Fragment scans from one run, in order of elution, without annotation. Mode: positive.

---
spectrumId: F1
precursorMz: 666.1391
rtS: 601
mz: [117.0973, 175.1381, 186.1302, 233.1789, 313.2013, 331.2130, 351.2318, 371.2431, 380.2488, 389.2531, 409.2687, 409.7716, 438.2903, 438.7920, 447.2945, 448.2995, 467.3108, 467.8134, 496.3297, 496.8327, 505.3374, 506.3414, 525.3522, 525.8524, 554.3729, 563.3770, 564.3806, 621.4190, 622.4246, 648.1082, 648.4458, 662.7853, 663.1198, 663.4548, 663.7885, 664.1207]
intensity: [15, 14, 9, 10, 11, 9, 8, 8, 17, 27, 24, 11, 25, 10, 34, 9, 23, 12, 17, 9, 27, 8, 13, 7, 8, 29, 9, 33, 10, 10, 10, 62, 100, 61, 29, 7]

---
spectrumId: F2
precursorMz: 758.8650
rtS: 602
mz: [99.0867, 115.0811, 117.0973, 151.0902, 157.1275, 175.1376, 186.1290, 233.1785, 377.2169, 380.2506, 389.2538, 403.2529, 409.2701, 432.2730, 438.2908, 447.2964, 461.2952, 467.3109, 490.3141, 491.3198, 493.3013, 497.3261, 505.3362, 519.3351, 548.3559, 563.3759, 577.3771, 621.4180, 667.4302, 679.4587, 725.4674, 737.5038, 755.1716, 755.5074, 755.8436, 756.1769]
intensity: [52, 50, 100, 45, 53, 90, 43, 58, 40, 37, 62, 52, 51, 54, 52, 69, 63, 44, 62, 38, 42, 39, 82, 60, 43, 63, 37, 72, 36, 66, 47, 74, 54, 72, 77, 41]

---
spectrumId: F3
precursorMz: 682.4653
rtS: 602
mz: [99.0871, 117.0970, 175.1373, 373.2409, 375.2376, 380.2495, 389.2530, 402.2618, 402.7630, 409.2693, 431.2823, 431.7856, 433.2798, 438.2907, 438.7917, 447.2949, 460.3030, 460.8030, 467.3102, 467.8128, 489.3236, 489.8264, 491.3198, 496.3315, 505.3365, 518.3456, 525.3503, 547.3644, 549.3619, 563.3782, 607.4029, 621.4196, 665.4459, 679.4598, 680.4642, 682.4672]
intensity: [2, 3, 2, 2, 3, 3, 4, 3, 2, 3, 4, 2, 4, 4, 2, 5, 3, 2, 3, 2, 4, 2, 3, 3, 3, 2, 2, 2, 3, 4, 3, 4, 4, 4, 2, 100]

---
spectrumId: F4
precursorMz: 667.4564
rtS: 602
mz: [117.0974, 157.1093, 157.1274, 175.1381, 186.1282, 233.1797, 313.2013, 331.2112, 351.2272, 371.2426, 380.2492, 380.7504, 389.2533, 409.2701, 409.7718, 429.2864, 438.2902, 438.7918, 447.2945, 448.2978, 467.3117, 467.8117, 496.3308, 496.8347, 505.3353, 506.3394, 525.3525, 525.8553, 554.3742, 563.3760, 564.3796, 583.3953, 621.4197, 622.4220, 648.4437, 667.4559]
intensity: [5, 2, 2, 4, 2, 2, 3, 2, 2, 3, 4, 2, 7, 6, 2, 2, 7, 3, 9, 2, 6, 3, 5, 3, 8, 2, 4, 2, 3, 7, 2, 2, 7, 3, 2, 100]

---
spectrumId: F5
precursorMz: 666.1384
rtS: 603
mz: [99.0871, 117.0970, 157.1276, 175.1379, 186.1287, 233.1788, 313.2014, 331.2119, 351.2273, 371.2434, 380.2484, 380.7498, 389.2542, 409.2703, 409.7702, 438.2904, 438.7933, 447.2950, 448.2974, 467.3117, 467.8142, 496.3328, 496.8326, 505.3369, 506.3395, 525.3533, 554.3743, 563.3779, 564.3814, 621.4185, 622.4225, 662.7852, 663.1192, 663.4526, 663.7899]
intensity: [21, 56, 25, 46, 32, 29, 30, 29, 26, 29, 49, 22, 83, 70, 25, 83, 34, 100, 29, 71, 38, 59, 33, 94, 26, 42, 28, 87, 27, 100, 36, 64, 98, 63, 28]

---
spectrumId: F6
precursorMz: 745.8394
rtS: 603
mz: [87.0508, 99.0872, 115.0815, 117.0973, 157.1281, 175.1379, 186.1300, 380.2485, 381.2373, 389.2527, 391.2329, 409.2697, 410.2604, 438.2888, 439.2817, 446.2894, 447.2924, 449.2732, 467.3093, 468.3019, 496.3292, 497.3218, 505.3346, 525.3524, 526.3438, 555.3649, 563.3764, 584.3851, 613.4021, 621.4191, 623.4014, 679.4571, 681.4413, 737.5020, 739.4825, 745.8408]
intensity: [2, 2, 2, 4, 3, 3, 2, 2, 2, 3, 2, 3, 3, 3, 4, 2, 4, 2, 2, 4, 2, 4, 4, 2, 3, 2, 3, 2, 2, 3, 2, 4, 2, 4, 2, 100]

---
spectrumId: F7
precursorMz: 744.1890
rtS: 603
mz: [99.0866, 115.0816, 117.0969, 157.1272, 175.1377, 177.1176, 233.1791, 380.2494, 389.2530, 391.2329, 409.2697, 410.2589, 438.2887, 439.2816, 447.2929, 449.2738, 467.3099, 468.3028, 496.3321, 497.3229, 505.3355, 507.3124, 526.3424, 555.3619, 563.3770, 565.3588, 621.4194, 623.3973, 679.4604, 681.4454, 737.5043, 739.4835, 740.4918, 740.8318, 741.1682, 741.5014]
intensity: [44, 44, 100, 58, 78, 36, 46, 45, 49, 41, 49, 51, 54, 59, 78, 38, 60, 53, 46, 62, 62, 40, 49, 45, 60, 38, 60, 35, 69, 59, 81, 53, 61, 82, 85, 64]

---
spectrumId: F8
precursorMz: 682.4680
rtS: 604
mz: [117.0975, 175.1384, 373.2418, 375.2387, 380.2504, 389.2537, 402.2635, 409.2694, 409.7723, 431.2826, 431.7845, 433.2805, 438.2910, 438.7946, 447.2956, 460.3044, 460.8057, 467.3122, 467.8143, 489.3236, 491.3219, 496.3334, 505.3373, 518.3469, 525.3550, 547.3644, 549.3629, 563.3793, 607.4050, 621.4204, 665.4476, 679.4613, 680.4606, 682.4684]
intensity: [4, 2, 2, 3, 2, 3, 3, 3, 2, 4, 2, 4, 3, 2, 4, 3, 2, 3, 2, 3, 3, 2, 4, 2, 2, 2, 3, 3, 3, 4, 4, 4, 2, 100]

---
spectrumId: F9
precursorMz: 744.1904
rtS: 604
mz: [99.0874, 115.0824, 117.0972, 157.1280, 175.1381, 186.1300, 233.1801, 380.2485, 381.2403, 389.2525, 391.2322, 409.2701, 410.2622, 438.2908, 439.2807, 447.2945, 449.2742, 467.3115, 468.3032, 496.3284, 497.3249, 505.3359, 526.3447, 555.3625, 563.3784, 565.3570, 621.4195, 623.4039, 679.4611, 681.4434, 737.5045, 739.4835, 740.4930, 740.8326, 741.1697, 741.5008]
intensity: [49, 41, 100, 51, 80, 42, 43, 37, 36, 64, 45, 50, 52, 46, 65, 75, 43, 57, 62, 41, 59, 63, 59, 49, 65, 41, 74, 41, 69, 60, 66, 65, 76, 63, 73, 38]

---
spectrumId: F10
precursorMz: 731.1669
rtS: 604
mz: [99.0875, 117.0976, 157.1286, 175.1380, 186.1298, 233.1793, 380.2489, 388.2456, 389.2540, 405.2496, 409.2718, 417.2687, 431.2861, 438.2916, 446.2873, 447.2956, 453.2980, 460.3030, 463.2914, 467.3117, 475.3087, 482.3168, 496.3326, 504.3302, 504.8340, 505.3370, 521.3326, 533.3509, 533.8519, 562.3729, 563.3773, 621.4214, 637.4159, 679.4608, 695.4566, 731.1671]
intensity: [3, 4, 3, 4, 2, 2, 3, 3, 3, 3, 3, 3, 2, 3, 3, 4, 2, 2, 2, 3, 3, 2, 2, 3, 2, 4, 2, 3, 2, 2, 4, 4, 2, 3, 3, 100]

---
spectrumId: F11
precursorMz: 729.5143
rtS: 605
mz: [99.0871, 117.0977, 157.1281, 175.1383, 186.1297, 233.1786, 388.2471, 389.2549, 405.2498, 409.2714, 417.2682, 424.2774, 438.2923, 446.2873, 447.2955, 463.2901, 467.3123, 475.3082, 496.3346, 504.3305, 504.8331, 505.3374, 521.3312, 533.3532, 562.3716, 563.3788, 579.3714, 621.4195, 637.4128, 679.4613, 695.4555, 726.1581, 726.4930, 726.8298, 727.1605, 727.4933]
intensity: [29, 68, 33, 42, 27, 28, 32, 34, 30, 32, 33, 22, 39, 42, 53, 38, 30, 38, 29, 36, 24, 53, 25, 36, 27, 42, 26, 48, 33, 44, 39, 79, 100, 58, 26, 22]

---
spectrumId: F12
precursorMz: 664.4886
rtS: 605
mz: [117.0977, 157.1109, 157.1265, 175.1389, 186.1295, 233.1791, 313.2022, 331.2141, 351.2288, 371.2437, 380.2496, 380.7514, 389.2548, 409.2704, 409.7730, 438.2908, 438.7929, 447.2961, 448.2986, 467.3119, 467.8147, 496.3320, 496.8348, 505.3364, 506.3412, 525.3538, 525.8556, 554.3741, 563.3792, 564.3829, 583.3947, 621.4207, 622.4240, 662.7862]
intensity: [48, 18, 17, 38, 20, 22, 26, 25, 30, 25, 53, 19, 75, 67, 28, 79, 34, 100, 26, 74, 33, 56, 26, 83, 21, 35, 20, 27, 78, 23, 17, 84, 26, 28]

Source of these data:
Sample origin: Mus musculus
Acquired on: impact
Preparation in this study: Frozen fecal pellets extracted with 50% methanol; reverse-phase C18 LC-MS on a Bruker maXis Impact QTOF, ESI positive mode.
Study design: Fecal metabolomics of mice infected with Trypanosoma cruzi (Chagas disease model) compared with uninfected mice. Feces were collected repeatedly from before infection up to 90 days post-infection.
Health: Chagas disease (infected)
Material: feces
Latitude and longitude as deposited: 32.84 N, 117.26 W
Extract: 50% methanol
Infection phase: post
Treatment: Trypanosoma cruzi infection (CL+Luc)
Time: day 21 post-infection
Method: LC-MS C18 positive ESI, maXis Impact
